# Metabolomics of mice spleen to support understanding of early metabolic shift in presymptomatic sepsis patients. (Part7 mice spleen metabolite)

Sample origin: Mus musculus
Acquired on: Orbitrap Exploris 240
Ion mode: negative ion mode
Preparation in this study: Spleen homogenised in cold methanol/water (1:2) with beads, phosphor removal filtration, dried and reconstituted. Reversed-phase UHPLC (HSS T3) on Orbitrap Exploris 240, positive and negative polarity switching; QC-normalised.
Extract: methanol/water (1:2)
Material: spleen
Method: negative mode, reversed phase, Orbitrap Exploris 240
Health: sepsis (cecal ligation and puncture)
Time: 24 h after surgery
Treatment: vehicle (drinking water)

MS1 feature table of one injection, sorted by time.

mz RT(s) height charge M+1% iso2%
816.436 283 1.8e5 2 98 -
304.151 283 1.4e5 - - -
403.104 283 1.3e5 - - -
358.107 283 7.3e4 - - -
393.076 283 6.8e4 - - -
201.088 284 5.4e5 1 8 -
213.124 284 2.8e5 - - -
161.046 284 2.4e5 - - -
331.162 284 7.4e4 - - -
315.081 284 6.6e4 - - -
486.219 285 4.1e5 - - -
418.231 285 3.3e5 - - -
372.225 285 3.3e5 - - -
435.221 285 3.1e5 1 15 -
340.199 285 2.1e5 - - -
261.109 285 1.8e5 - - -
348.008 285 1.4e5 - - -
217.083 285 1.1e5 - - -
427.060 285 1.0e5 1 25 -
666.231 285 9.3e4 - - -
337.979 285 8.1e4 - - -
345.128 285 6.0e5 - - -
331.060 285 4.3e5 - - -
235.120 285 4.2e5 - - -
321.031 285 3.1e5 - - -
381.139 285 3.1e5 - - -
267.146 285 2.9e5 - - -
471.264 285 2.4e5 - - -
303.123 285 2.4e5 - - -
330.052 285 2.2e5 - - -
437.089 285 2.2e5 1 23 -
475.205 285 2.1e5 - - -
316.151 285 1.7e5 - - -
257.131 285 1.6e5 - - -
392.092 285 1.6e5 1 25 22
333.060 285 1.6e5 - - -
320.023 285 1.5e5 - - -
347.104 285 1.4e5 - - -
613.198 285 1.3e5 1 38 -
232.132 285 1.2e5 - - -
577.220 285 1.2e5 - - -
323.028 285 1.1e5 - - -
363.084 285 1.0e5 - - -
372.063 285 1.0e5 - - -
143.119 285 1.0e5 - - -
305.120 285 9.3e4 - - -
364.033 285 9.3e4 - - -
476.990 285 8.5e4 - - -
374.062 285 8.1e4 - - -
299.123 285 7.5e4 - - -
603.338 286 4.6e5 1 33 -
314.058 286 1.2e5 - - -
772.901 286 9.0e4 - - -
379.006 286 8.8e4 1 31 -
359.994 286 8.8e4 - - -
335.056 286 6.5e4 - - -
346.056 287 1.8e5 - - -
485.237 287 1.2e5 - - -
132.868 287 2.7e5 - - -
339.838 287 8.9e4 - - -
136.863 287 8.2e4 - - -
288.156 287 7.7e4 - - -
459.257 287 6.7e4 - - -
301.131 288 6.0e5 1 24 -
274.141 288 2.1e5 1 16 -
318.167 288 2.0e5 - - -
251.053 288 2.0e5 - - -
375.918 288 1.3e5 - - -
339.941 288 9.1e4 - - -
349.868 288 8.0e4 1 22 -
349.970 288 7.6e4 - - -
377.915 288 7.2e4 - - -
346.162 289 1.9e5 - - -
587.244 289 1.2e5 1 24 -
286.104 289 7.3e4 - - -
373.173 289 6.7e4 - - -
288.120 289 1.7e5 - - -
240.099 289 1.1e5 - - -
345.178 289 9.9e4 - - -
135.902 290 5.7e5 1 3 30
886.465 290 4.0e5 2 89 -
244.130 290 3.4e5 1 9 -
215.868 290 3.2e5 - - -
227.894 290 2.1e5 - - -
134.865 290 2.0e5 - - -
127.870 290 1.7e5 - - -
229.874 290 1.7e5 - - -
286.189 290 1.1e5 - - -
183.848 290 1.0e5 - - -
373.209 290 1.0e5 - - -
257.914 290 9.8e4 - - -
307.856 290 8.8e4 - - -
207.837 290 7.6e4 - - -
205.840 290 7.6e4 - - -
221.842 290 7.5e4 - - -
326.830 290 7.0e4 - - -
231.871 290 6.6e4 - - -
382.173 291 4.2e5 1 18 -
125.873 291 3.0e5 - - -
217.866 291 2.2e5 - - -
219.845 291 1.1e5 - - -
402.113 291 7.1e4 - - -
211.918 291 6.7e4 - - -
231.099 291 6.0e5 1 10 -
199.072 291 1.4e5 - - -
414.247 291 9.1e4 - - -
628.270 291 8.4e4 - - -
357.251 292 1.9e5 - - -
343.198 293 5.0e5 - - -
258.146 293 2.4e5 - - -
418.144 293 2.4e5 - - -
515.146 293 1.6e5 - - -
561.152 293 1.2e5 - - -
888.444 293 1.0e5 - - -
429.017 293 1.0e5 - - -
457.191 293 1.0e5 - - -
372.139 293 9.0e4 - - -
575.220 293 7.7e4 - - -
667.354 293 1.6e5 - - -
438.211 293 1.3e5 - - -
162.839 294 3.6e5 - - -
302.172 294 3.6e5 1 14 -
136.910 294 2.1e5 - - -
601.248 294 2.1e5 1 26 -
180.900 294 1.9e5 - - -
126.881 294 1.8e5 - - -
329.183 294 1.6e5 - - -
170.871 294 1.5e5 - - -
128.878 294 1.3e5 - - -
315.168 294 1.2e5 - - -
197.902 294 1.2e5 - - -
172.868 294 1.1e5 - - -
164.836 294 1.1e5 - - -
187.861 294 8.7e4 - - -
416.165 294 7.9e4 - - -
332.147 294 7.8e4 - - -
238.858 294 7.7e4 - - -
185.845 294 6.8e4 - - -
637.343 295 5.8e5 1 32 -
766.401 295 2.7e5 1 44 -
695.349 295 2.3e5 1 33 -
357.226 295 1.9e5 - - -
358.047 295 3.5e5 - - -
102.949 295 3.0e5 - - -
348.018 295 2.5e5 - - -
359.055 295 1.7e5 - - -
823.444 295 1.5e5 2 91 -
800.441 295 1.4e5 2 101 -
274.141 295 1.3e5 - - -
387.224 295 1.1e5 - - -
773.454 295 1.0e5 - - -
383.995 295 9.5e4 - - -
345.178 295 7.6e4 - - -
371.990 296 5.0e5 1 13 -
273.073 296 4.0e5 - - -
315.204 296 3.6e5 - - -
466.279 296 3.6e5 1 27 -
361.961 296 3.4e5 - - -
487.234 296 2.1e5 2 46 -
568.139 296 1.9e5 - - -
290.063 296 1.5e5 - - -
351.932 296 1.1e5 - - -
494.310 296 1.1e5 - - -
363.958 296 1.0e5 - - -
119.036 296 7.1e4 - - -
353.929 296 6.9e4 - - -
331.162 296 6.9e4 - - -
357.251 297 3.9e5 - - -
396.026 297 3.7e5 1 17 -
385.997 297 2.3e5 1 16 -
815.428 297 2.0e5 2 89 -
301.152 297 1.9e5 - - -
639.305 297 1.3e5 - - -
445.234 297 1.2e5 - - -
409.257 297 1.1e5 - - -
351.028 297 9.2e4 - - -
377.966 297 7.3e4 - - -
396.189 297 7.0e4 - - -
375.969 297 1.3e5 - - -
516.268 297 1.0e5 - - -
359.157 297 9.6e4 - - -
365.097 297 8.4e4 - - -
420.225 298 5.5e5 1 22 -
321.999 298 1.2e5 - - -
387.188 298 7.7e4 - - -
695.422 299 4.9e5 2 75 -
723.932 299 3.0e5 2 77 -
718.424 299 2.6e5 2 70 -
766.386 299 1.3e5 1 40 -
908.460 299 1.2e5 2 96 -
358.173 299 1.0e5 - - -
747.437 299 8.0e4 - - -
382.011 299 4.4e5 1 18 -
371.981 299 2.3e5 - - -
251.053 299 2.2e5 - - -
361.953 299 1.6e5 - - -
366.215 299 1.0e5 - - -
328.981 299 9.8e4 - - -
304.152 299 8.2e4 - - -
275.089 299 7.2e4 - - -
